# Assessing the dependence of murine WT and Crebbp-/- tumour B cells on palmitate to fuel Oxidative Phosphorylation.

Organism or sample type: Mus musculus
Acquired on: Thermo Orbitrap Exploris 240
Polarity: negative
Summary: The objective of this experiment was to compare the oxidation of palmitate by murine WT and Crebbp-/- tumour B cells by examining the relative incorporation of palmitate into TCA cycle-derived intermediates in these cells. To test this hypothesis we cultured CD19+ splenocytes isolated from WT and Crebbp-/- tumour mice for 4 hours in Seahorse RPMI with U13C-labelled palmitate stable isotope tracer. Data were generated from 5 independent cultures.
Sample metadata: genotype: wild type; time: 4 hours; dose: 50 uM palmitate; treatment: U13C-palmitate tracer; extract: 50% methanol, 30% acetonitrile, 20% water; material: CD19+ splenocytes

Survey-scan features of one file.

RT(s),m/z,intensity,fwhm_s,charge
8,106.041,1.5e5,6,-
10,73.030,5.5e5,43,-
13,106.041,1.5e5,9,-
21,74.025,1.1e5,8,-
22,166.057,1.4e5,5,-
28,79.957,8.3e4,12,-
34,194.906,1.4e5,26,-
36,79.957,8.3e4,7,-
36,169.054,3.5e4,66,-
36,203.056,3.2e4,42,-
37,74.025,1.2e5,11,-
37,141.020,3.2e4,21,-
39,165.058,1.2e5,17,-
39,79.957,8.6e4,6,-
39,328.016,3.5e4,44,-
42,115.007,3.3e4,58,-
43,141.021,3.4e4,13,-
45,74.025,1.3e5,14,-
47,116.035,4.2e4,21,-
52,106.041,5.3e5,4,-
52,83.025,1.1e5,7,-
52,107.036,1.0e5,7,-
52,92.025,6.0e4,7,-
52,82.041,4.5e4,14,-
52,136.052,4.4e4,10,-
52,111.056,4.0e4,7,-
52,108.020,3.2e4,12,-
60,74.025,1.2e5,6,-
63,634.251,3.2e4,60,-
65,79.957,9.0e4,24,-
65,206.047,6.1e5,48,-
66,116.035,3.5e4,13,-
68,166.051,5.6e4,6,-
69,98.395,8.7e4,3,-
69,592.364,6.2e4,5,1
70,73.030,6.1e5,29,-
70,821.535,2.6e5,6,1
70,823.551,1.4e5,12,1
70,723.479,5.8e4,7,-
70,856.510,4.3e4,5,-
70,865.503,4.3e4,5,-
71,771.519,6.2e5,14,-
71,795.519,4.2e5,14,1
71,769.503,3.6e5,12,1
71,819.520,3.2e5,11,1
71,793.503,3.1e5,14,1
71,817.503,2.9e5,7,1
71,763.572,2.3e5,7,1
71,745.503,1.5e5,12,-
71,845.535,1.1e5,6,1
71,841.503,1.0e5,10,1
71,843.519,8.8e4,6,1
71,753.610,7.1e4,6,-
71,848.545,7.0e4,5,-
71,781.632,6.7e4,5,-
71,899.588,5.5e4,6,-
71,761.555,4.8e4,5,-
72,838.561,5.8e5,8,1
72,98.395,2.5e5,6,-
72,416.761,2.5e5,12,2
72,869.554,2.2e5,7,1
72,833.518,2.0e5,10,-
72,392.761,1.8e5,7,-
72,92.726,1.5e5,6,-
72,881.519,1.3e5,12,1
72,98.507,1.1e5,7,-
72,90.059,9.1e4,9,-
72,87.393,8.0e4,6,-
72,92.838,7.0e4,6,-
72,273.127,5.9e4,4,-
73,773.534,5.5e5,17,-
73,806.498,5.4e5,9,1
73,861.550,4.2e5,10,1
73,465.304,3.6e5,9,1
73,782.498,3.1e5,10,1
73,784.514,1.9e5,13,1
73,832.513,1.9e5,6,-
73,792.557,1.3e5,6,-
73,851.588,1.2e5,9,1
73,872.569,8.9e4,6,-
73,850.582,6.2e4,5,-
73,791.487,4.9e4,5,-
74,758.498,3.3e5,8,1
74,760.513,3.1e5,11,1
74,793.560,1.1e5,7,-
74,732.482,9.8e4,11,-
74,822.552,8.5e4,7,-
74,794.573,8.3e4,5,-
74,76.988,7.9e4,6,-
74,167.038,7.0e4,4,-
75,772.528,5.3e5,18,-
75,473.283,2.9e5,20,-
75,789.527,2.2e5,17,-
75,404.761,1.9e5,8,2
75,337.206,1.7e5,9,-
75,85.172,1.2e5,21,-
75,314.078,1.1e5,10,-
75,82.946,1.1e5,13,-
75,279.164,1.1e5,10,-
75,225.025,6.5e4,5,-
76,774.544,5.1e5,21,1
76,587.385,3.4e5,10,2
76,754.562,3.3e5,18,1
76,681.296,3.2e5,12,-
76,776.561,2.4e5,11,1
76,279.233,2.0e5,12,-
76,77.477,1.7e5,11,-
76,700.529,1.4e5,19,-
76,239.112,1.3e5,13,-
76,166.040,9.8e4,10,-
76,327.180,9.5e4,11,-
76,422.230,6.1e4,6,-
76,283.274,4.3e5,4,-
76,768.546,4.1e5,15,-
76,309.174,3.4e5,11,-
76,250.145,3.4e5,13,1
76,307.159,2.5e5,9,-
76,378.291,2.1e5,10,-
76,353.200,1.8e5,8,-
76,741.528,1.6e5,15,-
76,326.234,9.4e4,10,-
76,781.580,9.0e4,10,-
76,80.280,7.6e4,15,-
77,742.540,6.1e5,19,-
77,866.555,4.4e5,17,1
77,788.523,3.4e5,17,-
77,362.237,2.7e5,10,-
77,253.218,2.5e5,27,-
77,828.576,2.4e5,19,-
77,816.539,2.2e5,11,1
77,297.280,1.7e5,18,-
77,395.244,1.6e5,10,-
77,878.591,1.4e5,14,-
77,852.576,1.4e5,17,-
77,335.190,1.3e5,8,-
77,270.208,1.3e5,9,-
77,688.493,1.2e5,15,-
77,657.429,1.0e5,5,-
77,381.232,9.6e4,9,-
77,736.492,7.2e4,8,-
78,313.079,6.0e5,13,-
78,739.512,5.7e5,18,-
78,858.609,5.2e5,17,-
78,293.180,4.9e5,10,-
78,871.590,4.8e5,18,1
78,297.244,4.5e5,14,-
78,749.533,3.9e5,17,-
78,834.609,3.2e5,14,-
78,421.226,3.0e5,13,-
78,299.259,2.4e5,12,-
78,782.594,1.6e5,11,-
78,254.103,1.6e5,3,-
78,655.148,1.5e5,9,-
78,671.143,1.4e5,8,-
78,653.301,1.4e5,14,-
78,461.160,1.2e5,26,-
78,127.077,1.2e5,5,-
78,882.610,1.2e5,7,-
78,536.505,1.1e5,9,-
78,474.286,1.1e5,14,-
78,239.093,1.1e5,12,-
78,892.571,9.3e4,6,-
78,752.558,8.8e4,10,-
78,71.067,8.7e4,9,-
78,425.258,6.4e4,10,-
79,297.153,5.1e5,14,1
79,810.609,2.6e5,20,-
79,269.212,2.0e5,14,-
79,860.623,1.6e5,17,-
79,837.628,1.2e5,19,-
79,857.607,1.2e5,17,-
79,269.280,1.0e5,7,-
79,277.145,1.0e5,12,-
80,199.170,4.8e5,10,-
80,283.251,4.2e5,15,-
80,221.131,3.4e5,6,-
80,716.524,2.4e5,13,1
80,804.576,2.2e5,17,1
80,373.045,2.1e5,11,-
80,195.070,1.7e5,6,-
80,401.308,1.4e5,19,-
80,732.577,1.4e5,14,-
80,447.064,1.4e5,9,-
80,682.300,1.3e5,15,-
80,780.540,1.2e5,5,-
80,552.559,8.9e4,13,-
80,90.951,8.7e4,17,-
81,714.508,6.0e5,15,1
81,826.663,5.0e5,19,-
81,854.592,4.6e5,20,1
81,778.560,4.3e5,21,1
81,326.188,3.5e5,13,-
81,714.578,2.8e5,13,-
81,740.524,2.8e5,16,-
81,267.144,2.7e5,10,-
81,145.051,2.3e5,12,-
81,780.577,2.3e5,19,-
81,339.327,2.1e5,17,-
81,824.647,1.9e5,17,-
81,684.547,1.9e5,6,-
81,457.187,1.8e5,9,-
81,401.327,1.7e5,17,-
81,255.177,1.7e5,13,-
81,70.816,1.6e5,16,-
81,307.166,1.6e5,19,-
81,829.579,1.5e5,17,1
81,313.165,1.5e5,10,-
81,258.243,1.5e5,6,-
81,712.578,1.5e5,16,-
81,841.543,1.3e5,8,-
81,853.579,1.3e5,8,-
81,720.498,1.3e5,11,-
81,639.153,1.3e5,15,-
81,568.612,1.3e5,15,-
81,71.067,1.3e5,13,-
81,298.247,1.2e5,12,-
81,784.600,1.2e5,16,-
81,255.263,1.1e5,15,-
81,611.489,1.0e5,11,-
81,299.202,9.8e4,16,-
81,447.134,9.5e4,11,-
81,321.211,9.5e4,8,-
81,149.010,9.5e4,11,-
81,93.618,8.7e4,16,-
81,409.272,8.3e4,7,-
81,457.298,8.0e4,22,-
82,149.108,6.1e5,51,-
82,255.244,5.7e5,13,-
82,223.028,5.2e5,22,-
82,685.543,4.1e5,12,1
82,808.594,2.9e5,17,-
82,764.563,2.6e5,15,-
82,373.260,2.5e5,11,-
82,385.178,2.4e5,12,-
82,283.248,2.4e5,10,-
82,449.174,2.1e5,8,-
82,871.654,2.0e5,17,-
82,258.241,1.9e5,8,-
82,303.233,1.8e5,12,-
82,613.541,1.5e5,10,-
82,585.510,1.4e5,11,-
82,894.586,1.3e5,19,-
82,241.057,1.3e5,17,-
82,796.625,1.2e5,13,-
82,224.028,1.2e5,17,-
82,239.129,1.2e5,7,-
82,401.088,1.0e5,8,-
82,786.509,9.8e4,13,-
82,730.562,9.0e4,6,-
82,255.198,7.9e4,6,-
83,401.291,3.4e5,14,-
83,373.296,2.5e5,11,-
83,233.155,2.0e5,15,-
83,240.059,1.9e5,14,-
83,371.280,1.9e5,11,-
83,342.135,1.8e5,17,-
83,284.257,1.8e5,12,-
83,372.275,1.6e5,16,-
83,356.281,1.1e5,9,-
83,740.610,1.1e5,9,-
83,315.075,8.4e4,12,-
84,70.816,6.5e5,17,-
84,203.082,6.0e5,15,-
84,836.625,4.3e5,20,-
84,403.306,4.0e5,14,1
84,659.547,3.7e5,11,1
84,171.139,3.1e5,9,-
84,743.543,3.1e5,21,-
84,390.286,2.5e5,14,-
84,400.307,2.1e5,16,-
84,165.058,1.9e5,16,-
84,315.254,1.8e5,8,-
84,599.320,1.8e5,7,-
84,779.492,1.7e5,8,-
84,840.540,1.7e5,19,-
84,552.273,1.5e5,9,-
84,382.206,1.4e5,25,-
84,183.139,1.4e5,10,-
84,335.223,1.4e5,11,-
84,247.137,1.3e5,17,-
84,795.668,1.2e5,14,-
84,751.460,1.1e5,10,-
84,743.474,1.1e5,9,-
84,671.268,1.0e5,7,-
84,200.174,9.9e4,9,-
84,421.309,9.4e4,11,-
85,713.574,6.2e5,15,-
85,694.568,5.9e5,13,-
85,763.560,5.9e5,15,-
85,722.599,4.1e5,12,-
85,389.291,3.8e5,11,-
85,741.606,3.3e5,11,1
85,666.536,3.2e5,13,-
85,256.227,2.7e5,12,-
85,417.322,2.5e5,11,1
85,375.275,2.5e5,13,-
85,698.513,2.2e5,16,-
85,226.928,1.6e5,18,-
85,384.312,1.5e5,11,-
85,431.338,1.4e5,17,-
85,420.297,1.4e5,11,-
85,355.168,1.4e5,13,-
85,349.276,1.3e5,12,-
85,305.249,1.3e5,14,-
85,235.121,1.3e5,8,-
85,367.358,1.2e5,19,-
85,835.616,1.2e5,16,-
85,219.103,1.2e5,8,-
85,811.612,1.2e5,16,-
85,796.561,1.1e5,19,-
85,141.092,1.0e5,14,-
85,156.067,1.0e5,4,-
85,874.673,9.5e4,17,-
85,77.285,9.0e4,9,-
85,179.035,8.5e4,8,-
86,806.592,4.5e5,19,1
86,847.590,4.2e5,19,1
86,715.609,3.9e5,13,1
86,74.025,1.9e5,42,-
86,418.317,1.7e5,12,-
86,859.613,1.7e5,20,-
86,97.030,1.4e5,38,-
86,524.299,1.3e5,10,-
86,283.329,1.3e5,17,-
86,455.191,1.0e5,13,-
86,892.570,9.2e4,7,-
86,211.134,9.0e4,7,-
86,884.624,6.7e4,6,-
87,464.315,2.1e5,12,-
87,376.315,2.1e5,16,-
87,373.277,2.1e5,14,-
87,255.253,1.7e5,10,-
87,752.550,1.1e5,7,-
87,300.026,9.7e4,13,-
87,827.666,7.7e4,14,-
88,480.309,5.7e5,12,1
88,139.007,5.4e5,35,-
88,98.025,5.4e5,15,-
88,436.283,3.7e5,10,-
88,386.182,2.8e5,17,-
88,457.226,2.4e5,13,-
88,822.577,2.3e5,19,-
88,429.195,2.1e5,11,-
88,825.659,1.3e5,17,-
88,325.156,1.3e5,20,-
88,149.010,1.2e5,5,-
88,483.223,1.0e5,5,-
88,167.108,9.7e4,13,-
88,275.093,7.4e4,12,-
88,437.267,5.2e5,10,-
88,166.041,1.7e5,6,-
88,482.254,1.7e5,12,-
88,127.040,8.6e4,24,-
88,240.144,8.1e4,15,-
89,570.341,6.3e5,9,1
89,452.278,3.6e5,8,-
89,328.156,1.8e5,28,-
89,185.118,1.6e5,20,-
89,167.038,1.5e5,7,-
89,106.041,1.4e5,12,-
89,494.325,1.4e5,5,-
89,872.657,1.2e5,9,-
89,478.294,1.0e5,5,-
89,113.036,8.9e4,34,-
89,604.326,8.7e4,6,-
89,468.332,8.4e4,5,-
89,580.326,7.1e4,5,-
90,582.341,6.5e5,11,1
90,242.176,3.4e5,5,-
90,873.670,1.9e5,11,-
90,136.991,1.8e5,34,-
90,435.252,1.7e5,8,-
90,460.328,1.0e5,8,-
90,540.331,9.1e4,8,-
91,542.310,1.5e5,6,-
91,143.108,1.4e5,12,-
91,572.379,1.3e5,7,-
91,129.092,1.1e5,12,-
91,239.112,1.1e5,12,-
91,197.082,1.1e5,17,-
91,283.032,9.9e4,24,-
91,463.283,9.9e4,7,-
91,438.299,9.1e4,5,-
91,221.155,8.5e4,6,-
91,237.080,7.4e4,7,-
92,438.271,1.0e5,11,-
92,453.282,1.0e5,6,-
92,196.025,5.4e4,6,-
93,269.103,2.5e5,6,-
93,542.346,2.0e5,8,-
93,403.020,1.1e5,6,-
93,194.119,1.0e5,14,-
93,661.387,8.7e4,8,-
93,482.756,8.2e4,5,-
93,260.129,8.0e4,9,-
93,261.113,7.8e4,13,-
94,241.144,2.5e5,5,-
94,224.093,2.0e5,5,-
94,157.087,1.7e5,6,-
94,344.150,1.6e5,8,-
